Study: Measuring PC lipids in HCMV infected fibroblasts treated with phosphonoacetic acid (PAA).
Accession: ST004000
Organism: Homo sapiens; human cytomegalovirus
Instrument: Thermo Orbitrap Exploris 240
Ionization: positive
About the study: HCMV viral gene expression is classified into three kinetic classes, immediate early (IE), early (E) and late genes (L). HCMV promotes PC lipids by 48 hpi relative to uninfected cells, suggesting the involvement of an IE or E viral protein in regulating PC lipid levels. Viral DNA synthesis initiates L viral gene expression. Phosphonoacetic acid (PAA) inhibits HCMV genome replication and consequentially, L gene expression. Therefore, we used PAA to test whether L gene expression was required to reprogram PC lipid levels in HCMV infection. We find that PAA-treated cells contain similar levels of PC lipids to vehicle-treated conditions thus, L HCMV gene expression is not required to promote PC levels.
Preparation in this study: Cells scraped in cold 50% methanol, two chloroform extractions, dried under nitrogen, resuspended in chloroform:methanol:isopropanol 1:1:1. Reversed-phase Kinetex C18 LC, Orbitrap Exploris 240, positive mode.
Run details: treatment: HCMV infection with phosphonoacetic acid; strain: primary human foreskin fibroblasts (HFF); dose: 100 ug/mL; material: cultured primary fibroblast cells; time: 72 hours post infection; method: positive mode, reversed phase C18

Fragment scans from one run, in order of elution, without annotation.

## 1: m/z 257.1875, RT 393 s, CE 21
    peak 122.037 / 2
    peak 195.012 / 4
    peak 196.005 / 2
    peak 203.086 / 11
    peak 257.188 / 100

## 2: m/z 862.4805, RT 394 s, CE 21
    peak 146.982 / 18
    peak 203.086 / 9
    peak 252.269 / 6
    peak 264.268 / 55
    peak 282.279 / 5
    peak 283.019 / 6
    peak 285.023 / 4
    peak 339.289 / 4
    peak 502.498 / 14
    peak 504.512 / 4
    peak 520.508 / 51
    peak 521.456 / 8
    peak 538.520 / 15
    peak 543.438 / 30
    peak 602.522 / 12
    peak 667.429 / 38
    peak 726.504 / 100
    peak 727.506 / 6
    peak 844.613 / 37
    peak 862.480 / 91

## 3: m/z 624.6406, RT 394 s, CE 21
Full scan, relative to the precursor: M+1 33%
    peak 88.112 / 100
    peak 89.005 / 5
    peak 221.084 / 13
    peak 225.043 / 7
    peak 239.094 / 9
    peak 295.103 / 8
    peak 376.813 / 5
    peak 513.256 / 11
    peak 537.535 / 14
    peak 624.637 / 30

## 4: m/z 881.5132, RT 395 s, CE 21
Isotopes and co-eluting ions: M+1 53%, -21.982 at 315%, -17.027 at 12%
    peak 268.980 / 1
    peak 286.990 / 31
    peak 305.001 / 1
    peak 881.512 / 100

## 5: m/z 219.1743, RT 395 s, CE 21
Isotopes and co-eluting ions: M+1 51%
    peak 58.017 / 2
    peak 114.085 / 2
    peak 203.086 / 9
    peak 213.892 / 2
    peak 219.174 / 100

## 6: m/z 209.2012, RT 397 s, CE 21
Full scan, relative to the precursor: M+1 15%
    peak 149.023 / 5
    peak 167.034 / 1
    peak 203.085 / 2
    peak 209.201 / 100

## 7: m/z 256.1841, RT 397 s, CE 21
    peak 88.076 / 1
    peak 194.009 / 7
    peak 256.184 / 100

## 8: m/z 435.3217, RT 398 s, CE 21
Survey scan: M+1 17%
    peak 62.039 / 39
    peak 97.120 / 40
    peak 98.985 / 38
    peak 196.969 / 46
    peak 352.781 / 37
    peak 354.991 / 40
    peak 435.324 / 100

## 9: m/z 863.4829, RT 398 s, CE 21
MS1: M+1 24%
    peak 146.982 / 14
    peak 184.073 / 4
    peak 265.253 / 3
    peak 339.291 / 4
    peak 512.338 / 3
    peak 522.460 / 7
    peak 543.440 / 3
    peak 544.441 / 22
    peak 603.534 / 100
    peak 668.433 / 32
    peak 726.504 / 7
    peak 727.507 / 74
    peak 728.508 / 4
    peak 851.441 / 3
    peak 863.484 / 86

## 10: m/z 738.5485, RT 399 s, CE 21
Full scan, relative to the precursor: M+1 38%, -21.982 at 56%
    peak 146.982 / 1
    peak 184.074 / 2
    peak 202.181 / 1
    peak 555.439 / 1
    peak 597.477 / 1
    peak 738.550 / 100

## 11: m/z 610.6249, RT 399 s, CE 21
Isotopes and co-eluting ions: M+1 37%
    peak 73.047 / 4
    peak 74.096 / 46
    peak 221.085 / 7
    peak 239.095 / 5
    peak 246.777 / 3
    peak 281.053 / 3
    peak 281.296 / 23
    peak 282.279 / 32
    peak 285.009 / 4
    peak 299.062 / 3
    peak 299.306 / 40
    peak 355.069 / 36
    peak 356.071 / 8
    peak 537.535 / 100
    peak 538.539 / 7
    peak 610.624 / 53

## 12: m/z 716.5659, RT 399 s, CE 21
    peak 184.073 / 100
    peak 264.269 / 7
    peak 518.492 / 4
    peak 536.503 / 5
    peak 698.558 / 8

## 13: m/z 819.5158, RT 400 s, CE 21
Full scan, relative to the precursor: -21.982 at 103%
    peak 116.916 / 3
    peak 121.897 / 3
    peak 137.129 / 3
    peak 165.820 / 3
    peak 184.073 / 4
    peak 328.822 / 3
    peak 463.220 / 44
    peak 732.467 / 4
    peak 819.512 / 100

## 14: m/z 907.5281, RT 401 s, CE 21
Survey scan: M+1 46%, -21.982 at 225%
    peak 286.990 / 29
    peak 305.001 / 1
    peak 463.219 / 1
    peak 625.271 / 1
    peak 907.528 / 100

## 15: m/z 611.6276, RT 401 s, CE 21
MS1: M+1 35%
    peak 74.096 / 37
    peak 75.074 / 4
    peak 114.891 / 4
    peak 127.060 / 4
    peak 281.295 / 11
    peak 282.279 / 14
    peak 282.299 / 14
    peak 283.282 / 9
    peak 299.062 / 4
    peak 299.307 / 20
    peak 300.309 / 12
    peak 355.070 / 15
    peak 356.070 / 18
    peak 357.068 / 13
    peak 413.267 / 6
    peak 537.534 / 11
    peak 538.538 / 100
    peak 611.627 / 41

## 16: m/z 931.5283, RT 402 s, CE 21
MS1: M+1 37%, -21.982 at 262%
    peak 286.990 / 32
    peak 305.001 / 1
    peak 654.550 / 1
    peak 795.502 / 1
    peak 931.529 / 100

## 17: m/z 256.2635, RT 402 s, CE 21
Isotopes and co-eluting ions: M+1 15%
    peak 194.009 / 4
    peak 256.263 / 100

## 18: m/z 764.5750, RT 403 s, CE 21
    peak 102.128 / 100
    peak 184.073 / 17
    peak 578.520 / 3
    peak 579.525 / 19
    peak 623.498 / 20
    peak 705.438 / 4

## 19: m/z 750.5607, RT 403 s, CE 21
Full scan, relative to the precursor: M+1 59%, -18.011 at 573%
    peak 86.097 / 3
    peak 88.112 / 68
    peak 146.982 / 5
    peak 184.073 / 96
    peak 214.218 / 3
    peak 465.844 / 3
    peak 567.439 / 20
    peak 578.522 / 16
    peak 691.432 / 15
    peak 743.376 / 3
    peak 750.571 / 100

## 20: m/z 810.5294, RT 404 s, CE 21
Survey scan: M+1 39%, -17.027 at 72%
    peak 93.902 / 4
    peak 95.085 / 6
    peak 133.059 / 4
    peak 146.982 / 4
    peak 154.146 / 4
    peak 172.214 / 4
    peak 184.073 / 37
    peak 272.118 / 4
    peak 339.290 / 5
    peak 542.490 / 7
    peak 569.456 / 8
    peak 624.944 / 4
    peak 625.517 / 100
    peak 626.524 / 5
    peak 666.484 / 19
    peak 693.448 / 10
    peak 725.559 / 27
    peak 752.517 / 22
    peak 810.523 / 67

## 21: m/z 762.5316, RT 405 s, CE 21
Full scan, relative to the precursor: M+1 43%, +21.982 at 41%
    peak 184.073 / 6
    peak 577.519 / 100
    peak 578.521 / 4
    peak 621.487 / 20
    peak 762.521 / 38

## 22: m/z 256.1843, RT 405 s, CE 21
    peak 88.076 / 1
    peak 194.009 / 7
    peak 256.184 / 100

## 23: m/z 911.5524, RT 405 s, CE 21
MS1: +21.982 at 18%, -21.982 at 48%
    peak 283.019 / 44
    peak 284.022 / 12
    peak 285.023 / 6
    peak 341.306 / 2
    peak 342.308 / 2
    peak 628.538 / 3
    peak 629.543 / 4
    peak 649.516 / 3
    peak 650.517 / 6
    peak 651.527 / 23
    peak 911.553 / 100

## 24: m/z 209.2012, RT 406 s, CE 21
    peak 135.080 / 1
    peak 149.023 / 5
    peak 167.034 / 1
    peak 209.201 / 100

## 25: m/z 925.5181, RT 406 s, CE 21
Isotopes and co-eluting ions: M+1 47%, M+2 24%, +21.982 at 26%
    peak 104.107 / 2
    peak 117.122 / 1
    peak 151.014 / 1
    peak 184.075 / 1
    peak 247.996 / 1
    peak 298.993 / 14
    peak 300.299 / 1
    peak 341.304 / 4
    peak 343.194 / 3
    peak 371.686 / 1
    peak 458.110 / 1
    peak 542.490 / 2
    peak 627.534 / 2
    peak 646.684 / 1
    peak 666.487 / 2
    peak 725.556 / 3
    peak 789.541 / 1
    peak 925.516 / 100

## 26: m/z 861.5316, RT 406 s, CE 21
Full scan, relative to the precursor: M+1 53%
    peak 146.982 / 3
    peak 542.490 / 39
    peak 666.483 / 73
    peak 667.489 / 3
    peak 725.556 / 100
    peak 726.562 / 6
    peak 861.531 / 74

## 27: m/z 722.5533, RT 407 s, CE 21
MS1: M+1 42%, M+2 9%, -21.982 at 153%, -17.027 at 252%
    peak 184.073 / 3
    peak 520.509 / 1
    peak 722.553 / 100

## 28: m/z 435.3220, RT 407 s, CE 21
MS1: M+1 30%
    peak 165.047 / 48
    peak 304.203 / 52
    peak 333.944 / 44
    peak 435.325 / 100

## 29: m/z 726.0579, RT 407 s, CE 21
    peak 86.096 / 15
    peak 146.982 / 11
    peak 542.490 / 86
    peak 543.493 / 32
    peak 666.483 / 100
    peak 667.487 / 42

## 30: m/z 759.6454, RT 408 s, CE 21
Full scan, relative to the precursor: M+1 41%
    peak 149.045 / 17
    peak 164.008 / 9
    peak 184.073 / 100
    peak 185.077 / 10
    peak 221.085 / 13
    peak 222.085 / 8
    peak 239.095 / 13
    peak 264.269 / 32
    peak 281.050 / 33
    peak 282.052 / 14
    peak 299.062 / 69
    peak 300.062 / 27
    peak 301.059 / 7
    peak 339.290 / 12
    peak 341.018 / 11
    peak 341.305 / 8
    peak 342.018 / 8
    peak 355.070 / 34
    peak 359.030 / 23
    peak 360.028 / 14
    peak 415.037 / 18
    peak 416.036 / 18
    peak 417.035 / 10
    peak 429.088 / 17
    peak 430.089 / 26
    peak 442.288 / 9
    peak 504.109 / 23
    peak 505.108 / 11
    peak 520.506 / 14
    peak 542.492 / 18
    peak 575.504 / 24
    peak 619.469 / 32
    peak 682.560 / 20
    peak 700.569 / 19
    peak 717.445 / 14
    peak 725.557 / 23
